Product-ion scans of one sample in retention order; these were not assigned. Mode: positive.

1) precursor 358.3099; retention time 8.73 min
mass <- c(128.9474, 184.1421, 197.2503, 200.1371, 204.1383, 224.2758, 230.1588, 244.1763, 245.1735, 298.3129, 313.1966, 340.1194, 342.0823, 342.2805, 343.2860, 354.3267, 356.2376, 358.3097)
RelativeIntensity <- c(7, 7, 7, 9, 7, 7, 7, 8, 7, 9, 14, 7, 7, 33, 21, 8, 7, 100)

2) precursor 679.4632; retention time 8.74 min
mass <- c(127.0380, 158.9689, 177.1075, 214.0901, 354.1806, 366.7940, 508.2104, 512.0809, 543.4667, 551.3318, 591.1941, 617.4073, 658.5746, 663.6767, 676.4536, 677.4688, 677.7897, 679.4561)
RelativeIntensity <- c(17, 13, 12, 10, 12, 12, 14, 10, 11, 10, 10, 11, 14, 12, 14, 19, 17, 100)

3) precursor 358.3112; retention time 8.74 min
mass <- c(142.0946, 175.0343, 184.8936, 198.1233, 202.1206, 230.1467, 231.1572, 242.1472, 245.1732, 261.2568, 262.1068, 286.9586, 289.2694, 328.2804, 342.2754, 343.2784, 356.2811, 358.3098)
RelativeIntensity <- c(25, 27, 23, 20, 27, 40, 19, 22, 20, 23, 27, 29, 23, 20, 75, 35, 23, 100)

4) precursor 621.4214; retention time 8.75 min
mass <- c(106.9599, 167.0644, 184.8963, 226.9482, 233.1729, 288.3595, 307.8690, 311.3044, 334.2681, 341.3647, 351.3506, 376.9646, 494.3784, 523.7665, 555.8456, 579.3539, 619.4235, 621.4215)
RelativeIntensity <- c(13, 14, 12, 14, 12, 14, 12, 12, 12, 16, 13, 15, 14, 12, 13, 13, 31, 100)

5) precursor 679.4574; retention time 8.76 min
mass <- c(129.9959, 131.0897, 158.9628, 164.0707, 184.8892, 371.1828, 379.2247, 384.2410, 394.4041, 409.7605, 453.2018, 481.3051, 566.3541, 608.3901, 657.8798, 677.4470, 677.9389, 679.4612)
RelativeIntensity <- c(16, 15, 17, 16, 16, 15, 16, 18, 15, 20, 21, 15, 20, 15, 15, 27, 20, 100)

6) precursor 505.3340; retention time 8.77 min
mass <- c(117.0683, 129.9845, 171.0573, 200.1088, 228.1401, 237.1160, 331.2220, 342.2147, 438.3518, 447.2893, 483.3113, 487.5912, 489.3068, 495.3835, 502.3712, 503.2799, 503.3258, 505.3365)
RelativeIntensity <- c(13, 16, 15, 14, 15, 17, 12, 15, 14, 13, 12, 17, 23, 14, 12, 15, 16, 100)

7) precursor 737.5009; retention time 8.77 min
mass <- c(129.9890, 184.8855, 201.1350, 241.0428, 251.0134, 251.1427, 262.9969, 265.9585, 337.0503, 427.2429, 488.2859, 503.3357, 644.7598, 667.4297, 687.4927, 703.6809, 707.1274, 737.4985)
RelativeIntensity <- c(23, 27, 30, 24, 21, 22, 20, 21, 21, 28, 20, 22, 26, 25, 27, 27, 30, 100)

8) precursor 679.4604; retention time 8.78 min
mass <- c(118.9819, 147.1205, 174.1480, 240.9563, 250.1721, 265.9617, 273.1406, 299.1762, 321.3215, 327.0840, 555.3436, 585.3768, 606.3986, 658.5742, 677.1055, 677.3792, 677.4442, 679.4553)
RelativeIntensity <- c(21, 24, 19, 20, 24, 18, 17, 25, 20, 17, 21, 27, 23, 20, 47, 20, 28, 100)

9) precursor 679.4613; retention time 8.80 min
mass <- c(118.8820, 155.0235, 197.0238, 312.0528, 359.0364, 387.2274, 408.2591, 613.8860, 639.5449, 641.4388, 650.4325, 673.9656, 675.4534, 676.4663, 677.1057, 677.4460, 677.9449, 679.4651)
RelativeIntensity <- c(13, 13, 14, 14, 17, 14, 16, 17, 14, 13, 13, 14, 14, 20, 15, 21, 13, 100)

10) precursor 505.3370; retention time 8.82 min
mass <- c(129.9913, 130.9872, 165.1099, 167.9942, 197.9693, 255.0500, 287.1070, 302.8157, 309.1100, 332.1319, 334.3336, 357.9135, 363.2195, 465.3751, 467.3671, 493.1623, 503.3276, 505.3337)
RelativeIntensity <- c(14, 15, 18, 18, 12, 16, 13, 17, 18, 17, 21, 13, 15, 18, 17, 20, 16, 100)

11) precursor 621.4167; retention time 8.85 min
mass <- c(132.9879, 133.0659, 158.9625, 243.1114, 248.2086, 248.9805, 303.2731, 455.2125, 455.2974, 493.4894, 511.2613, 534.4196, 561.9436, 591.3826, 619.3848, 619.4205, 619.8922, 621.4187)
RelativeIntensity <- c(11, 11, 12, 9, 11, 12, 13, 11, 12, 10, 18, 12, 11, 15, 11, 17, 11, 100)

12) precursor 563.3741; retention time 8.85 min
mass <- c(156.0912, 173.8488, 202.1638, 221.9805, 226.9702, 236.9751, 310.3062, 374.3607, 401.4153, 420.1923, 437.7562, 516.5944, 520.3786, 552.3600, 560.6636, 560.9185, 561.3864, 563.3778)
RelativeIntensity <- c(15, 12, 13, 12, 14, 12, 12, 11, 13, 11, 15, 11, 12, 11, 15, 12, 35, 100)

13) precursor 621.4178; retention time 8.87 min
mass <- c(94.0702, 170.0852, 248.0455, 291.2292, 429.2693, 454.2107, 511.2701, 533.3433, 551.4901, 580.3123, 593.6934, 596.9373, 600.3412, 618.4188, 619.4018, 619.4543, 619.8821, 621.4203)
RelativeIntensity <- c(15, 11, 13, 12, 15, 12, 11, 12, 11, 12, 11, 14, 14, 13, 21, 12, 12, 100)

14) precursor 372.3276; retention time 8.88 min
mass <- c(119.0752, 147.0649, 148.1070, 182.9071, 213.0719, 218.2246, 230.1465, 230.1651, 231.1622, 245.1731, 258.0497, 284.1402, 298.1787, 356.2977, 357.3008, 358.2979, 370.3118, 372.3257)
RelativeIntensity <- c(19, 22, 20, 21, 17, 17, 25, 30, 19, 20, 19, 23, 18, 33, 28, 21, 26, 100)

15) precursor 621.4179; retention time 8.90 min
mass <- c(122.0979, 129.9858, 216.9212, 226.9543, 227.0833, 242.9005, 313.1860, 340.3543, 342.0826, 402.2493, 462.7041, 478.1056, 503.2912, 510.2862, 519.8839, 619.4097, 619.4793, 621.4166)
RelativeIntensity <- c(11, 12, 11, 10, 10, 14, 13, 13, 11, 10, 14, 10, 11, 11, 11, 19, 11, 100)

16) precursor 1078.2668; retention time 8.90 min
mass <- c(223.0553, 223.0880, 241.0027, 267.0178, 281.0535, 283.0524, 341.0193, 350.9405, 357.0655, 359.0314, 359.0704, 361.0315, 371.1005, 372.1018, 379.9227, 432.0823, 867.9025, 1078.2705)
RelativeIntensity <- c(43, 45, 41, 47, 53, 49, 71, 49, 100, 58, 75, 82, 48, 65, 64, 81, 45, 70)

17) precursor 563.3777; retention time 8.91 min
mass <- c(158.9642, 184.8939, 207.8778, 226.9504, 252.8713, 282.1580, 293.1723, 299.3075, 329.2477, 343.0441, 403.1004, 446.1794, 481.2577, 543.5321, 560.3696, 561.3770, 561.4349, 563.3761)
RelativeIntensity <- c(7, 9, 9, 13, 9, 7, 7, 7, 7, 7, 9, 10, 9, 8, 8, 26, 12, 100)

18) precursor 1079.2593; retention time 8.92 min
mass <- c(206.1167, 216.9185, 218.9252, 225.0416, 266.9628, 282.0459, 285.0346, 288.0052, 299.0665, 302.0616, 356.0696, 420.8785, 430.9128, 431.0910, 566.9139, 1040.2488, 1077.2651, 1079.2671)
RelativeIntensity <- c(31, 27, 27, 38, 28, 30, 29, 26, 26, 30, 29, 28, 45, 41, 28, 27, 100, 73)

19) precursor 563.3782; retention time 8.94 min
mass <- c(158.9679, 174.1245, 202.0846, 203.0307, 221.0860, 226.9559, 227.0023, 231.1140, 301.2179, 331.2331, 362.1811, 405.2567, 474.3487, 559.2437, 560.8309, 561.2811, 561.3837, 563.3774)
RelativeIntensity <- c(15, 18, 15, 21, 15, 34, 17, 15, 17, 20, 14, 21, 15, 16, 20, 18, 24, 100)

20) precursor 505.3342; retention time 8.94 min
mass <- c(88.9811, 107.9688, 129.9914, 184.8895, 190.0742, 228.1312, 235.7696, 288.2752, 299.1454, 302.1962, 332.2881, 334.8763, 355.1889, 502.3943, 502.4478, 503.3131, 503.3465, 505.3339)
RelativeIntensity <- c(20, 18, 16, 23, 15, 17, 16, 16, 15, 23, 16, 20, 15, 18, 19, 30, 26, 100)

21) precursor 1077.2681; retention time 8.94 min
mass <- c(149.0474, 244.2704, 266.9974, 281.0506, 288.0083, 297.0801, 299.0508, 342.0080, 355.0696, 356.0662, 357.0623, 359.0214, 360.0205, 362.9239, 371.1140, 432.0783, 641.4391, 1077.2620)
RelativeIntensity <- c(33, 27, 55, 30, 27, 27, 55, 36, 100, 63, 32, 27, 28, 48, 28, 36, 28, 41)

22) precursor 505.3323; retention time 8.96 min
mass <- c(129.9890, 168.0127, 184.9288, 225.8611, 226.1004, 234.1799, 247.1967, 267.1022, 291.2156, 303.1933, 438.9520, 466.3105, 467.3176, 476.0100, 489.3067, 503.2828, 503.3316, 505.3340)
RelativeIntensity <- c(20, 22, 19, 19, 18, 21, 17, 20, 21, 21, 28, 18, 17, 23, 24, 21, 21, 100)

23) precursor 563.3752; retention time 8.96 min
mass <- c(75.9647, 94.0663, 118.9818, 130.1593, 184.8855, 191.0962, 226.9523, 239.8638, 310.3253, 327.1775, 331.2039, 381.2038, 432.2517, 518.4008, 541.7926, 561.3541, 561.3867, 563.3761)
RelativeIntensity <- c(18, 16, 16, 19, 15, 15, 16, 17, 14, 16, 16, 15, 17, 14, 15, 43, 36, 100)

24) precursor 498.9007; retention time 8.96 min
mass <- c(129.9868, 145.1068, 158.9664, 159.9641, 161.1974, 164.1038, 200.2046, 226.9547, 231.1804, 252.8804, 255.1516, 315.1437, 326.2134, 345.2145, 465.8344, 496.4338, 497.2545, 497.2856)
RelativeIntensity <- c(25, 23, 100, 24, 17, 23, 24, 26, 17, 42, 18, 24, 21, 28, 21, 17, 19, 28)

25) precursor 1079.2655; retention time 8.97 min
mass <- c(149.1164, 277.1584, 288.0081, 297.1039, 342.0232, 343.8476, 356.0652, 357.0619, 362.9286, 364.0050, 373.1024, 388.8583, 422.8646, 430.9200, 538.8964, 566.3303, 1077.2512, 1079.2521)
RelativeIntensity <- c(37, 25, 27, 24, 24, 39, 44, 38, 24, 29, 24, 25, 24, 25, 25, 24, 69, 100)

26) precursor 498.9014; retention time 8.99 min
mass <- c(90.9746, 125.1293, 131.0919, 158.9673, 184.8855, 205.1973, 226.9602, 256.1381, 261.1506, 271.0559, 278.1367, 296.7850, 301.2073, 496.3252, 496.5137, 496.8325, 497.3345, 497.3726)
RelativeIntensity <- c(27, 25, 26, 100, 32, 29, 26, 26, 29, 25, 27, 26, 27, 50, 27, 49, 27, 32)

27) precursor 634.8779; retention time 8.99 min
mass <- c(120.9875, 129.0716, 158.9639, 211.0894, 226.9498, 227.9579, 244.9613, 257.9314, 279.2099, 303.3042, 392.1936, 417.8943, 469.3463, 595.5280, 595.6154, 596.6845, 627.8160, 632.5776)
RelativeIntensity <- c(26, 23, 44, 29, 100, 24, 23, 22, 23, 28, 24, 25, 27, 23, 24, 29, 23, 38)

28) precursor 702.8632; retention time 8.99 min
mass <- c(117.0920, 158.9612, 221.1510, 226.9522, 227.9509, 371.1635, 375.2816, 394.9220, 401.2677, 410.1271, 445.2795, 560.7080, 698.9745, 699.4530, 699.4898, 699.9526, 699.9628, 700.5201)
RelativeIntensity <- c(29, 57, 25, 100, 22, 25, 26, 25, 23, 25, 23, 27, 23, 23, 24, 29, 26, 28)

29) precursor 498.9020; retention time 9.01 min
mass <- c(90.9727, 135.0199, 158.9669, 162.9127, 182.8937, 204.1609, 210.1102, 212.9760, 226.9463, 228.1311, 269.7990, 271.0690, 292.8073, 299.1452, 315.1826, 353.2371, 460.8093, 496.3400)
RelativeIntensity <- c(39, 46, 100, 36, 31, 47, 56, 37, 32, 40, 43, 33, 37, 40, 36, 32, 44, 49)

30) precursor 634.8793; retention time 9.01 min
mass <- c(90.9784, 152.1109, 158.9641, 226.9505, 319.9779, 329.1931, 359.0665, 361.2572, 435.2362, 439.2398, 442.8093, 574.2392, 575.8906, 590.1005, 595.4163, 601.3414, 611.4916, 631.4240)
RelativeIntensity <- c(27, 23, 20, 100, 20, 19, 17, 18, 18, 18, 25, 18, 18, 21, 18, 25, 18, 17)

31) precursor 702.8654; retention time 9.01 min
mass <- c(157.1023, 158.9669, 226.9551, 237.2631, 248.9051, 269.1358, 307.2895, 313.1718, 362.9250, 407.2542, 407.7605, 504.6001, 537.3636, 698.9744, 699.0076, 699.9900, 700.3549, 700.4816)
RelativeIntensity <- c(14, 24, 100, 14, 19, 14, 22, 16, 20, 14, 16, 13, 15, 15, 20, 16, 14, 14)

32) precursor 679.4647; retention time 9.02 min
mass <- c(115.0784, 150.1291, 184.8855, 190.1564, 197.9776, 268.1050, 406.3230, 439.1814, 439.2208, 457.8319, 487.3320, 495.2720, 497.2635, 511.2583, 560.4865, 677.1832, 677.4547, 679.4590)
RelativeIntensity <- c(13, 17, 13, 14, 17, 16, 19, 20, 14, 12, 13, 16, 13, 13, 13, 14, 17, 100)

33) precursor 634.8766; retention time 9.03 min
mass <- c(90.9803, 108.0790, 109.0823, 129.9800, 150.1584, 158.9637, 159.9616, 224.9318, 226.9493, 283.1413, 288.8904, 311.3184, 395.1910, 512.3283, 517.3636, 521.3415, 553.3613, 605.8546)
RelativeIntensity <- c(22, 46, 21, 24, 20, 78, 23, 24, 100, 22, 25, 22, 20, 21, 26, 23, 26, 21)

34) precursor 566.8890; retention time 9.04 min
mass <- c(55.9980, 122.0978, 158.9647, 162.9407, 203.1781, 226.9521, 244.1241, 254.1544, 275.2763, 282.2799, 283.2552, 283.2853, 330.3316, 422.4473, 441.2108, 490.3301, 563.3749, 564.3792)
RelativeIntensity <- c(40, 39, 70, 39, 56, 75, 38, 44, 44, 42, 37, 39, 39, 36, 39, 51, 100, 59)

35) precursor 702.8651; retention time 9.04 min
mass <- c(129.9822, 158.9650, 226.9510, 227.9551, 236.9965, 255.9343, 285.0031, 294.9406, 301.9228, 334.3227, 369.2029, 493.3276, 555.2779, 591.3777, 614.3989, 644.9063, 645.3534, 700.3998)
RelativeIntensity <- c(34, 61, 100, 64, 40, 37, 34, 39, 42, 34, 34, 38, 39, 39, 41, 34, 47, 36)

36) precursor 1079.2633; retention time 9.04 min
mass <- c(149.0532, 225.0456, 226.9475, 265.9845, 286.0154, 355.0772, 356.0804, 358.0527, 362.9409, 371.0934, 405.9861, 433.8463, 447.1250, 533.3848, 553.3774, 862.0721, 1077.2534, 1079.2698)
RelativeIntensity <- c(36, 33, 66, 40, 49, 55, 41, 34, 35, 37, 37, 41, 34, 36, 74, 35, 100, 94)

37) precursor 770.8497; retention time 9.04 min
mass <- c(108.0784, 144.0634, 158.9612, 216.9211, 226.9513, 240.1475, 263.2003, 294.9569, 299.1555, 409.2167, 430.9221, 452.3040, 459.2810, 512.2157, 629.4479, 649.4075, 767.4910, 769.2354)
RelativeIntensity <- c(27, 29, 74, 34, 100, 26, 31, 30, 32, 29, 30, 27, 37, 27, 27, 30, 39, 37)

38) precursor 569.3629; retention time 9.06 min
mass <- c(158.9676, 164.1192, 172.1290, 177.1685, 226.8615, 226.9527, 228.0892, 262.2585, 281.2759, 282.2782, 298.2718, 379.1746, 391.1856, 473.3567, 566.4872, 567.2387, 567.3391, 567.4019)
RelativeIntensity <- c(54, 36, 44, 34, 49, 100, 33, 35, 39, 67, 38, 40, 34, 32, 42, 35, 32, 32)

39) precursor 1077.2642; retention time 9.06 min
mass <- c(158.9648, 182.0577, 218.9192, 226.9534, 263.1908, 265.7510, 285.0071, 355.0760, 356.0697, 357.0652, 362.9284, 382.8303, 431.0787, 504.1089, 553.3922, 685.4596, 997.5012, 1077.2688)
RelativeIntensity <- c(45, 34, 35, 40, 34, 36, 50, 49, 49, 66, 37, 38, 45, 39, 40, 37, 36, 100)

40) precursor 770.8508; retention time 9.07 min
mass <- c(94.0702, 126.1289, 129.1238, 158.9608, 217.2057, 226.9531, 249.1755, 265.9749, 297.0116, 320.8689, 476.5535, 619.4219, 626.9044, 690.3246, 701.4448, 749.9716, 764.0339, 769.2029)
RelativeIntensity <- c(15, 14, 14, 30, 15, 100, 14, 14, 16, 15, 14, 19, 19, 15, 25, 14, 20, 14)

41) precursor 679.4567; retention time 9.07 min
mass <- c(129.9869, 147.1109, 151.1137, 156.0963, 226.9535, 288.8162, 327.0735, 477.3098, 493.2554, 495.2366, 495.2679, 496.2682, 497.3216, 551.3215, 575.5043, 607.3863, 608.4009, 679.4561)
RelativeIntensity <- c(17, 19, 19, 21, 19, 20, 34, 21, 20, 18, 20, 18, 18, 34, 17, 26, 18, 100)

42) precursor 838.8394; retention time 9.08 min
mass <- c(115.0721, 145.9112, 158.9690, 174.0904, 198.1375, 226.9477, 227.9587, 265.9653, 313.1721, 362.9244, 430.9147, 431.3052, 556.8273, 582.8761, 628.0911, 705.8269, 802.5330, 837.0417)
RelativeIntensity <- c(31, 41, 76, 33, 32, 100, 54, 43, 30, 36, 29, 31, 30, 34, 29, 37, 37, 38)

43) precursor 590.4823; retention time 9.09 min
mass <- c(97.1097, 129.9871, 135.1172, 158.9615, 184.8923, 200.0753, 208.1389, 242.9379, 252.8761, 307.2480, 320.8618, 371.1716, 375.1972, 384.1750, 522.5197, 588.4074, 588.5406, 590.4858)
RelativeIntensity <- c(66, 61, 66, 60, 69, 61, 60, 81, 64, 81, 66, 67, 76, 67, 66, 97, 63, 100)

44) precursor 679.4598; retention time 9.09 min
mass <- c(115.0743, 128.9520, 163.9995, 226.9485, 255.9346, 327.0813, 335.2225, 339.2979, 439.2049, 440.1976, 495.2664, 529.6091, 551.3267, 607.3955, 608.3732, 659.4147, 677.4695, 679.4625)
RelativeIntensity <- c(12, 12, 13, 12, 12, 12, 14, 13, 32, 14, 26, 16, 26, 25, 13, 16, 17, 100)

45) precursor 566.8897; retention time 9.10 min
mass <- c(72.9373, 122.0980, 158.9641, 184.8938, 226.9484, 264.2672, 277.1621, 278.0010, 282.2805, 283.2723, 366.1579, 455.8969, 457.3429, 471.7215, 527.4332, 548.4103, 564.3713, 565.3769)
RelativeIntensity <- c(32, 28, 46, 27, 100, 32, 25, 37, 79, 27, 34, 26, 25, 26, 25, 29, 49, 45)

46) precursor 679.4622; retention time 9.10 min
mass <- c(115.0786, 132.1058, 234.9179, 252.8790, 288.9347, 439.2007, 467.3054, 495.2647, 496.2623, 497.2730, 551.3292, 552.3298, 568.7303, 607.3948, 636.6447, 664.4596, 677.4695, 679.4629)
RelativeIntensity <- c(24, 27, 25, 25, 26, 29, 29, 66, 46, 27, 35, 29, 27, 37, 29, 27, 28, 100)

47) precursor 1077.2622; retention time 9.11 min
mass <- c(148.0079, 221.0891, 225.0366, 226.9508, 275.1346, 300.0659, 335.7329, 344.0312, 352.9084, 355.0701, 356.1004, 357.0721, 361.0215, 362.9337, 430.0802, 576.7944, 615.0165, 702.8004)
RelativeIntensity <- c(24, 24, 23, 100, 25, 23, 36, 26, 31, 84, 32, 26, 46, 46, 26, 28, 40, 26)

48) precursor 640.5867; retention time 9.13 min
mass <- c(106.0030, 188.9976, 229.0704, 231.0901, 255.0504, 255.2340, 283.2618, 284.2691, 286.1539, 309.2540, 311.1855, 311.2923, 359.8860, 474.2366, 552.3796, 603.4136, 637.4105, 638.0770)
RelativeIntensity <- c(16, 18, 15, 14, 16, 67, 100, 48, 15, 17, 14, 54, 15, 19, 17, 18, 14, 14)

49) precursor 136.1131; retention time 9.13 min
mass <- c(71.9784, 107.0671, 118.0612, 120.0797, 120.1202, 121.0900, 136.1093)
RelativeIntensity <- c(37, 46, 47, 47, 21, 100, 51)

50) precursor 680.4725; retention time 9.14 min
mass <- c(90.9824, 173.0784, 186.1654, 226.9528, 256.0940, 260.0555, 327.0737, 383.1378, 385.1590, 495.2614, 500.5229, 551.3277, 608.3796, 638.5698, 663.4714, 666.2848, 678.4280, 678.4646)
RelativeIntensity <- c(41, 42, 45, 43, 40, 40, 48, 58, 38, 100, 45, 60, 45, 38, 39, 48, 43, 91)

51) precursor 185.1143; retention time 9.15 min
mass <- c(98.9631, 114.9583, 116.9738, 118.9625, 129.0650, 130.9514, 130.9919, 141.0740, 143.0572, 155.0537, 155.0710, 168.0874, 169.0643, 169.9349, 170.0727, 170.0927, 171.0940, 172.1134)
RelativeIntensity <- c(66, 55, 100, 55, 36, 81, 41, 42, 37, 35, 36, 36, 49, 42, 41, 42, 37, 48)

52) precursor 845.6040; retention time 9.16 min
mass <- c(129.9869, 158.9590, 165.9500, 207.1008, 217.0885, 226.9449, 251.2850, 279.0777, 400.7939, 595.2957, 596.7728, 653.3298, 764.0122, 785.5901, 807.9713, 809.0076, 844.0644, 845.6091)
RelativeIntensity <- c(38, 44, 41, 44, 43, 40, 39, 81, 39, 44, 39, 50, 40, 65, 47, 61, 39, 100)

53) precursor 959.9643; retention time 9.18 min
mass <- c(215.9610, 226.9515, 242.9224, 265.9606, 298.8221, 311.3152, 348.9489, 379.1049, 421.2215, 427.8443, 481.3187, 555.7852, 624.5198, 624.6691, 726.6378, 806.5469, 809.9532, 957.9658)
RelativeIntensity <- c(27, 100, 32, 30, 20, 21, 29, 25, 21, 21, 20, 26, 23, 24, 26, 20, 20, 22)

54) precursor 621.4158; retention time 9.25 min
mass <- c(140.9534, 147.0819, 182.8938, 225.0753, 226.9424, 261.9555, 287.8124, 306.2056, 339.3344, 362.8177, 393.9301, 399.2214, 455.2976, 501.2975, 516.4047, 550.6215, 618.4019, 621.4129)
RelativeIntensity <- c(21, 24, 22, 23, 18, 18, 21, 18, 19, 17, 25, 18, 17, 17, 17, 25, 23, 100)

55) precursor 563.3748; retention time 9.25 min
mass <- c(108.0826, 112.0245, 163.1161, 199.0714, 226.0767, 236.1334, 251.2469, 252.8648, 320.2630, 321.8893, 328.0460, 353.8249, 386.9770, 446.2926, 450.0848, 467.9765, 561.3932, 563.3788)
RelativeIntensity <- c(63, 70, 47, 83, 67, 61, 47, 46, 49, 73, 59, 50, 51, 61, 57, 49, 86, 100)

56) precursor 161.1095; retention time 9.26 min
mass <- c(103.9210, 116.9779, 127.0582, 144.0826)
RelativeIntensity <- c(100, 62, 87, 98)

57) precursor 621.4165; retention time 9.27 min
mass <- c(67.0522, 170.0074, 232.9268, 232.9906, 269.1425, 313.1754, 357.1307, 381.7249, 415.2338, 450.6886, 468.3080, 473.3002, 485.3000, 486.8797, 605.3749, 619.3969, 619.7535, 621.4202)
RelativeIntensity <- c(60, 61, 70, 66, 54, 55, 66, 58, 45, 63, 55, 69, 52, 52, 66, 54, 88, 100)

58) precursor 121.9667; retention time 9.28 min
mass <- c(106.0636, 107.0757, 110.9988)
RelativeIntensity <- c(53, 100, 21)

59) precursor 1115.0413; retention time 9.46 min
mass <- c(68.9924, 139.8919, 175.8224, 176.0257, 177.0279, 193.0933, 194.0343, 194.1207, 195.0357, 196.0365, 258.2511, 878.4704, 919.4642, 922.0309, 957.3795, 963.7763, 1037.4242, 1104.7417)
RelativeIntensity <- c(13, 16, 12, 13, 16, 13, 100, 15, 26, 77, 12, 12, 13, 11, 11, 14, 13, 16)

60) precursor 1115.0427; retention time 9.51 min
mass <- c(55.9533, 57.0664, 113.0759, 137.1560, 152.0250, 154.1675, 192.0190, 193.0131, 194.0347, 195.0407, 196.0349, 197.0350, 388.0855, 389.0859, 537.7234, 759.7480, 820.8584, 894.3215)
RelativeIntensity <- c(10, 12, 15, 10, 10, 11, 9, 12, 100, 19, 46, 9, 12, 9, 9, 11, 8, 9)

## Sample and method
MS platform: maXis
Run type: standard
Dose: 10 µM
Extract: methanol
Study: NIH Pharmacologically Active Library
Accession: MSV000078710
